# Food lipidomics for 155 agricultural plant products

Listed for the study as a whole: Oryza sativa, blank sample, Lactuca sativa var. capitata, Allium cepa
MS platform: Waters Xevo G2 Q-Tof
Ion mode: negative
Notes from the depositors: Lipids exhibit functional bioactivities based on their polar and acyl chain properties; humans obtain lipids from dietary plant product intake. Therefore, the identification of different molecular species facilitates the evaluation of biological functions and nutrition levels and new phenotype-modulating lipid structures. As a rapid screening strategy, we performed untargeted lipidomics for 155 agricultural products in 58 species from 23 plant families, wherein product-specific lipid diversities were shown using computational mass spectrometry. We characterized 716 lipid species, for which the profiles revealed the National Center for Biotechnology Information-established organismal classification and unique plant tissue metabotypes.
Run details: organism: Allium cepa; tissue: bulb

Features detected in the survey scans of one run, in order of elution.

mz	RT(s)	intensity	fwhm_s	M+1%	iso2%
683.458	227	4.6e2	8	-	-
846.559	227	2.6e2	10	-	-
907.360	228	3.2e2	4	-	-
142.883	229	3.8e2	2	-	-
782.545	229	2.4e2	5	-	-
485.276	229	2.0e2	5	-	-
846.438	229	4.7e2	5	-	-
187.945	229	4.0e2	2	-	-
1491.030	229	2.1e2	4	-	-
814.496	230	6.5e2	5	-	-
144.880	230	4.0e2	7	-	-
197.809	230	3.4e2	6	-	-
698.474	230	3.3e2	4	-	-
695.472	230	2.8e2	5	-	-
817.579	230	2.4e2	2	-	-
840.505	231	5.2e2	7	-	-
844.474	231	5.1e2	5	-	-
733.491	231	4.4e2	2	-	-
959.590	231	6.4e2	4	66	-
758.505	231	3.7e2	10	-	-
894.397	231	2.2e2	8	-	-
976.573	232	6.4e2	3	-	-
829.533	232	6.3e2	5	-	-
799.588	232	5.1e2	3	-	-
738.525	232	3.6e2	5	-	-
686.490	232	3.1e2	4	-	-
872.547	232	3.0e2	3	-	-
670.454	232	5.7e2	7	-	-
748.562	232	5.0e2	3	-	-
1462.041	232	3.3e2	3	-	-
1477.067	232	2.6e2	3	-	-
862.533	232	2.1e2	4	-	-
790.568	232	1.9e2	5	-	-
1037.563	232	4.5e2	3	-	-
1038.580	232	3.3e2	3	-	-
798.589	232	2.7e2	3	-	-
804.575	232	2.6e2	6	-	-
123.055	232	2.4e2	5	-	-
940.603	234	3.6e2	4	-	-
1057.564	234	2.4e2	4	-	-
753.546	234	2.0e2	6	-	-
866.532	235	5.2e2	5	70	-
1099.598	235	3.9e2	5	-	-
840.542	235	2.6e2	7	-	-
320.712	236	3.5e2	5	-	-
722.495	237	4.8e2	4	-	-
322.722	237	2.7e2	4	-	-
697.478	237	2.5e2	9	-	-
199.810	237	3.7e2	2	-	-
758.491	237	3.2e2	10	-	-
767.549	238	5.3e2	6	-	-
759.521	238	5.2e2	10	-	-
671.471	239	3.9e2	4	-	-
485.283	239	2.3e2	9	-	-
894.558	239	4.2e2	7	-	-
694.460	239	2.7e2	7	69	-
774.565	240	3.2e2	5	-	-
941.539	240	2.2e2	5	-	-
741.506	241	5.2e2	7	-	-
843.547	241	3.0e2	5	-	-
864.577	241	2.8e2	5	-	-
841.577	241	2.7e2	5	-	-
877.550	243	3.2e2	3	-	-
322.713	244	1.8e2	6	-	-
941.522	245	2.3e2	4	-	-
142.878	246	4.4e2	4	-	-
688.489	246	3.3e2	5	-	-
879.521	246	3.0e2	12	-	-
101.935	246	2.6e2	5	-	-
894.540	246	3.1e2	5	-	-
949.597	246	2.4e2	4	-	-
773.524	246	2.3e2	4	-	-
697.481	247	5.0e2	2	-	-
776.534	247	4.0e2	8	-	-
142.883	247	3.1e2	4	-	-
942.612	248	5.9e2	4	74	-
869.557	248	5.6e2	6	71	-
1056.604	248	3.2e2	2	-	-
1102.616	248	4.2e2	3	-	-
760.512	248	2.0e2	5	-	-
106.037	248	1.9e2	4	-	-
671.457	249	6.3e2	8	-	-
699.492	249	3.0e2	7	-	-
182.838	249	2.4e2	5	-	-
123.055	249	1.9e2	8	-	-
793.523	249	5.1e2	5	-	-
868.545	249	4.8e2	6	-	-
712.504	249	3.5e2	4	-	-
862.554	249	1.8e2	5	-	-
854.517	250	4.6e2	3	-	-
782.493	250	3.7e2	5	-	-
144.884	250	3.3e2	5	-	-
815.575	251	4.7e2	8	-	-
812.466	252	3.1e2	9	-	-
1496.074	252	3.0e2	4	-	-
788.533	253	4.1e2	3	-	-
760.523	253	3.1e2	8	-	-
1500.111	255	4.3e2	7	-	-
1457.040	255	4.0e2	6	-	-
1587.127	255	3.9e2	9	-	-
